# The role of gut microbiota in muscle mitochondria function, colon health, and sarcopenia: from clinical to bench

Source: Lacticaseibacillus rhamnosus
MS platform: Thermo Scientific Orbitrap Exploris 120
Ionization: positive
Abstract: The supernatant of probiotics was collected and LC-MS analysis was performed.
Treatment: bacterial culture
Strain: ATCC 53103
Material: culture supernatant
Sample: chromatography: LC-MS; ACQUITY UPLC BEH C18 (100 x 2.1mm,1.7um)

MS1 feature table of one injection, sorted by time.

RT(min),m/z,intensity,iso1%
3.21,751.4,1.4e6,43
3.21,428.2,1.4e6,18
3.21,303.2,9.4e5,-
3.21,343.2,9.0e5,-
3.21,506.1,8.7e5,-
3.21,381.2,8.3e5,-
3.21,919.4,7.0e5,47
3.21,497.3,6.3e5,24
3.21,1124.6,5.5e5,50
3.21,673.3,5.0e5,-
3.22,305.1,6.1e6,-
3.22,343.1,5.5e6,14
3.22,127.0,4.9e6,-
3.22,563.3,4.2e6,30
3.22,525.3,2.4e6,29
3.22,422.2,1.1e6,21
3.22,189.1,9.3e5,-
3.22,117.1,8.9e5,-
3.22,100.1,7.2e5,-
3.22,766.3,6.6e5,41
3.23,104.1,9.5e5,-
3.23,248.1,8.7e5,-
3.23,167.1,8.7e5,-
3.23,341.1,5.8e5,-
3.23,180.1,5.7e5,-
3.24,616.2,2.9e6,27
3.24,691.3,2.2e6,32
3.24,578.3,2.1e6,32
3.24,277.1,1.4e6,-
3.24,162.1,1.3e6,6
3.24,174.1,1.2e6,-
3.24,653.4,1.1e6,29
3.24,242.1,9.6e5,-
3.24,337.2,8.8e5,-
3.24,504.2,7.5e5,-
3.24,511.3,7.1e5,26
3.24,542.2,5.9e5,26
3.25,346.1,5.1e6,10
3.25,300.1,3.5e6,-
3.25,306.0,3.0e6,-
3.25,256.1,3.0e6,-
3.25,131.1,2.8e6,-
3.25,295.2,1.9e6,-
3.25,435.2,1.8e6,16
3.25,677.3,1.8e6,33
3.25,624.3,1.3e6,28
3.25,224.1,1.3e6,-
3.25,381.2,1.2e6,16
3.25,482.2,1.2e6,-
3.25,444.2,1.1e6,19
3.25,452.2,1.1e6,17
3.25,384.0,7.0e5,-
3.25,863.4,6.9e5,51
3.25,310.1,6.8e5,-
3.25,124.0,6.6e5,-
3.25,206.1,5.9e5,-
3.25,679.9,5.9e5,-
3.25,177.1,5.7e5,-
3.25,197.1,5.3e5,-
3.25,662.3,4.9e5,40
3.25,271.1,4.9e5,-
3.26,257.2,2.4e6,-
3.26,639.3,8.0e5,28
3.28,491.2,2.9e6,25
3.28,286.1,8.4e5,26
3.28,529.2,6.3e5,26
3.29,608.3,7.5e6,33
3.29,169.3,5.9e6,-
3.29,468.2,3.6e6,19
3.29,758.4,2.9e6,44
3.29,630.2,2.9e6,30
3.29,209.1,2.6e6,12
3.29,796.4,2.5e6,49
3.29,430.2,2.4e6,39
3.29,84.1,2.0e6,-
3.29,328.1,1.8e6,-
3.29,592.3,1.6e6,-
3.29,646.3,1.5e6,29
3.29,764.3,1.4e6,41
3.29,726.4,1.3e6,44
3.29,438.2,1.2e6,19
3.29,569.2,1.0e6,-
3.29,531.3,9.2e5,19
3.29,400.2,9.1e5,19
3.29,130.1,8.5e5,-
3.29,715.4,7.6e5,41
3.29,748.3,7.5e5,-
3.29,274.1,7.4e5,-
3.29,549.2,7.1e5,-
3.29,636.3,7.0e5,37
3.29,686.4,6.3e5,31
3.29,247.1,6.1e5,-
3.29,829.4,5.8e5,43
3.29,859.3,5.4e5,49
3.29,326.2,5.2e5,-
3.29,237.1,4.9e5,-
3.29,321.2,4.8e5,-
3.30,450.2,8.0e5,-
3.30,488.2,5.1e5,-
3.31,393.2,7.4e5,-
3.32,267.1,3.9e6,10
3.32,556.3,3.6e6,29
3.32,582.3,2.7e6,28
3.32,258.1,2.2e6,-
3.32,509.2,1.9e6,22
3.32,679.3,9.5e5,-
3.32,578.3,8.7e5,-
3.32,576.3,7.4e5,25
3.32,836.4,6.6e5,37
3.32,707.3,6.1e5,28
3.32,471.3,5.7e5,25
3.33,262.1,6.8e6,11
3.33,440.2,4.8e6,20
3.33,620.3,3.7e6,29
3.33,216.1,3.2e6,-
3.33,383.1,3.2e6,12
3.33,397.2,3.0e6,17
3.33,566.2,2.6e6,25
3.33,329.2,2.5e6,12
3.33,359.2,2.4e6,-
3.33,194.1,1.9e6,-
3.33,256.1,1.9e6,-
3.33,408.2,1.7e6,-
3.33,305.1,1.6e6,-
3.33,168.1,1.6e6,-
3.33,717.3,1.4e6,34
3.33,445.2,1.4e6,-
3.33,254.2,1.4e6,-
3.33,483.2,1.4e6,21
3.33,302.1,1.3e6,-
3.33,367.1,1.3e6,-
3.33,337.2,1.2e6,-
3.33,360.2,1.2e6,-
3.33,345.2,1.2e6,-
3.33,575.3,1.1e6,-
3.33,195.1,1.1e6,-
3.33,377.2,9.9e5,-
3.33,478.2,9.9e5,20
3.33,344.1,9.8e5,-
3.33,301.2,9.1e5,-
3.33,182.1,8.5e5,-
3.33,190.1,7.9e5,-
3.33,528.3,7.6e5,-
3.33,239.1,7.5e5,-
3.33,318.1,6.8e5,-
3.33,340.2,6.4e5,-
3.33,260.2,6.1e5,-
3.33,198.1,6.1e5,-
3.33,211.1,5.8e5,-
3.33,355.2,5.7e5,-
3.33,482.3,5.6e5,-
3.33,552.2,5.3e5,-
3.33,638.3,5.0e5,-
3.33,562.3,5.0e5,-
3.33,241.1,4.9e5,-
3.34,143.1,2.4e6,-
3.34,144.1,5.3e5,-
3.35,283.1,4.4e6,13
3.35,1025.6,1.5e6,62
3.35,272.1,1.0e6,-
3.35,730.9,7.6e5,-
3.35,584.3,5.2e5,-
3.36,147.1,4.6e6,-
3.36,766.9,3.6e6,42
3.36,767.4,3.5e6,20
3.36,588.3,2.6e6,35
3.36,711.4,2.5e6,34
3.36,711.9,2.0e6,-
3.36,722.4,1.9e6,-
3.36,722.9,1.6e6,-
3.36,346.2,1.4e6,17
3.36,777.9,1.4e6,-
3.36,778.4,9.5e5,22
3.36,775.4,8.5e5,-
3.36,775.9,8.2e5,-
3.36,730.4,7.7e5,-
3.36,739.4,6.5e5,43
3.36,558.3,5.9e5,-
3.36,501.3,5.5e5,-
3.38,189.1,2.9e6,-
3.38,320.2,2.3e6,-
3.38,843.4,2.0e6,-
3.38,253.1,1.5e6,-
3.38,733.4,1.1e6,-
3.38,733.9,9.4e5,-
3.38,799.9,9.4e5,-
3.38,316.1,8.7e5,-
3.38,244.1,7.0e5,-
3.38,175.1,5.7e5,-
3.39,821.4,1.7e6,47
3.39,316.9,1.3e6,-
3.39,234.9,1.2e6,-
3.39,191.0,8.6e5,-
3.39,446.2,8.4e5,-
3.40,252.2,3.7e6,-
3.40,285.0,1.2e6,-
3.41,225.0,5.7e6,-
3.41,307.0,2.1e6,-
3.41,389.0,1.7e6,-
3.41,471.0,8.5e5,-
3.41,207.0,7.7e5,-
3.41,362.0,7.5e5,-
3.42,650.0,7.6e6,17
3.42,491.1,7.5e6,-
3.42,573.1,7.5e6,-
3.42,90.1,7.4e6,-
3.42,216.0,7.2e6,-
3.42,790.0,6.7e6,28
3.42,322.0,6.0e6,9
3.42,655.1,6.0e6,-
3.42,732.0,5.7e6,25
3.42,737.1,5.4e6,-
3.42,872.0,5.2e6,23
3.42,245.0,4.6e6,-
3.42,256.0,4.5e6,-
3.42,486.0,4.5e6,-
3.42,409.1,4.4e6,-
3.42,814.0,4.4e6,17
3.42,404.0,4.1e6,-
3.42,896.0,3.6e6,19
3.42,819.1,3.5e6,-
3.42,541.5,3.0e6,-
3.42,954.1,2.9e6,-
3.42,602.1,2.7e6,-
3.42,638.0,2.6e6,-
3.42,664.5,2.3e6,-
3.42,705.5,2.2e6,-
3.42,773.0,2.0e6,-
3.42,756.0,2.0e6,-
3.42,720.0,2.0e6,-
3.42,676.5,1.9e6,-
3.42,734.5,1.8e6,-
3.42,799.5,1.7e6,-
3.42,635.5,1.7e6,-
3.42,838.0,1.6e6,-
3.42,758.5,1.6e6,-
3.42,1036.1,1.5e6,-
3.42,816.5,1.5e6,-
3.42,881.5,1.4e6,-
3.42,502.0,1.3e6,-
3.42,840.5,1.2e6,-
3.42,729.5,1.1e6,-
3.42,788.0,1.1e6,-
3.42,1002.0,9.7e5,-
3.42,706.0,9.3e5,-
3.42,843.5,8.7e5,-
3.42,1060.0,8.3e5,-
3.42,910.5,8.3e5,-
3.42,966.0,7.7e5,-
3.42,553.0,7.6e5,56
3.42,608.0,7.6e5,-
3.42,526.0,7.1e5,-
3.42,624.0,7.0e5,-
3.42,694.0,6.6e5,-
3.42,790.5,6.2e5,-
3.42,776.0,5.9e5,-
3.42,542.0,5.8e5,-
3.42,635.0,5.8e5,-
3.42,531.0,5.1e5,-
3.43,434.0,6.7e6,25
3.43,843.0,6.6e6,-
3.43,785.0,5.7e6,-
3.43,582.5,4.0e6,-
3.43,925.0,3.7e6,-
3.43,867.0,3.4e6,-
3.43,527.0,2.9e6,-
3.43,609.0,2.8e6,-
3.43,746.5,2.6e6,-
3.43,949.0,2.5e6,-
3.43,623.5,2.4e6,-
3.43,1007.0,2.4e6,-
3.43,691.0,2.1e6,-
3.43,594.5,2.1e6,-
3.43,553.5,2.1e6,-
3.43,787.5,1.8e6,-
3.43,717.5,1.8e6,-
3.43,978.0,1.8e6,-
3.43,802.0,1.5e6,-
3.43,855.0,1.5e6,-
3.43,674.0,1.5e6,-
3.43,744.0,1.4e6,-
3.43,828.5,1.4e6,-
3.43,826.0,1.3e6,-
3.43,583.0,1.3e6,-
3.43,665.0,1.2e6,-
3.43,811.5,1.2e6,-
3.43,1031.0,1.1e6,-
3.43,718.0,1.1e6,-
3.43,688.5,1.0e6,-
3.43,922.5,9.4e5,-
3.43,908.0,9.2e5,-
3.43,852.5,8.9e5,-
3.43,920.0,8.8e5,-
3.43,568.5,8.8e5,-
3.43,761.5,8.7e5,-
3.43,797.0,8.5e5,-
3.43,747.0,8.4e5,-
3.43,606.5,7.9e5,-
3.43,893.5,7.8e5,-
3.43,884.0,7.7e5,-
3.43,770.5,7.4e5,-
3.43,817.0,7.2e5,-
3.43,782.4,7.2e5,-
3.43,565.5,7.1e5,-
3.43,870.0,7.0e5,-
3.43,512.5,6.9e5,-
3.43,925.5,5.9e5,-
3.43,603.9,5.5e5,-
3.43,879.0,5.3e5,-
3.43,939.5,5.2e5,-
3.43,75.4,5.2e5,-
3.43,949.5,5.2e5,-
3.44,135.0,1.8e6,-
3.45,720.5,7.3e5,-
3.46,492.0,6.9e6,-
3.46,574.0,6.7e6,16
3.46,410.0,6.5e6,11
3.46,598.0,5.8e6,19
3.46,680.0,5.0e6,25
3.46,656.0,4.1e6,30
3.46,762.0,3.7e6,27
3.46,176.0,3.7e6,-
3.46,726.9,3.1e6,21
3.46,844.0,2.8e6,23
3.46,738.0,2.7e6,37
3.46,808.9,2.6e6,28
3.46,580.0,2.1e6,-
3.46,154.1,1.9e6,-
3.46,868.0,1.9e6,-
3.46,786.0,1.8e6,-
3.46,609.5,1.8e6,-
3.46,498.0,1.8e6,-
3.46,926.0,1.7e6,21
3.46,568.5,1.7e6,-
3.46,597.5,1.6e6,-
3.46,890.9,1.6e6,48
3.46,732.5,1.5e6,-
3.46,550.9,1.5e6,-
3.46,650.5,1.5e6,-
3.46,662.5,1.4e6,-
3.46,662.0,1.4e6,-
3.46,473.0,1.4e6,-
3.46,820.1,1.3e6,-
3.46,621.5,1.3e6,-
3.46,539.5,1.3e6,-
3.46,509.9,1.3e6,-
3.46,592.0,1.2e6,20
3.46,950.0,1.2e6,-
3.46,703.5,1.2e6,-
3.46,756.4,1.2e6,-
3.46,387.1,1.2e6,-
3.46,527.5,1.1e6,-
3.46,691.5,1.1e6,-
3.46,902.1,1.1e6,-
3.46,715.4,1.0e6,-
3.46,633.0,1.0e6,36
3.46,715.0,1.0e6,-
3.46,879.5,1.0e6,-
3.46,744.5,1.0e6,-
3.46,972.9,1.0e6,-
3.46,391.0,9.9e5,-
3.46,469.1,9.8e5,-
3.46,814.5,9.7e5,-
3.46,767.9,9.7e5,-
3.46,136.0,9.2e5,-
3.46,580.5,9.1e5,-
3.46,633.4,8.9e5,-
3.46,855.5,8.8e5,-
3.46,768.4,8.8e5,-
3.46,556.5,8.6e5,-
3.46,1008.0,8.6e5,-
3.46,258.0,8.6e5,-
3.46,685.9,8.4e5,-
3.46,551.1,7.9e5,-
3.46,826.5,7.8e5,-
3.46,773.5,7.4e5,-
3.46,610.0,7.1e5,-
3.46,838.5,7.0e5,-
3.46,785.5,6.9e5,-
3.46,867.5,6.5e5,-
3.46,521.9,6.4e5,-
3.46,651.0,6.2e5,-
3.46,242.0,6.0e5,-
3.46,827.0,5.8e5,-
3.46,745.0,5.7e5,-
3.46,721.0,5.6e5,-
3.46,921.0,5.5e5,-
3.46,909.0,5.5e5,-
3.46,692.0,5.4e5,-
3.46,521.1,5.4e5,-
3.46,774.0,5.3e5,-
3.46,528.0,5.2e5,-
3.46,233.1,5.1e5,-
3.48,246.0,6.3e6,8
3.48,120.1,5.1e6,-
3.48,644.9,3.2e6,16
3.48,562.9,2.9e6,14
3.48,480.9,2.8e6,5
3.48,497.0,2.8e6,-
3.48,333.0,2.8e6,-
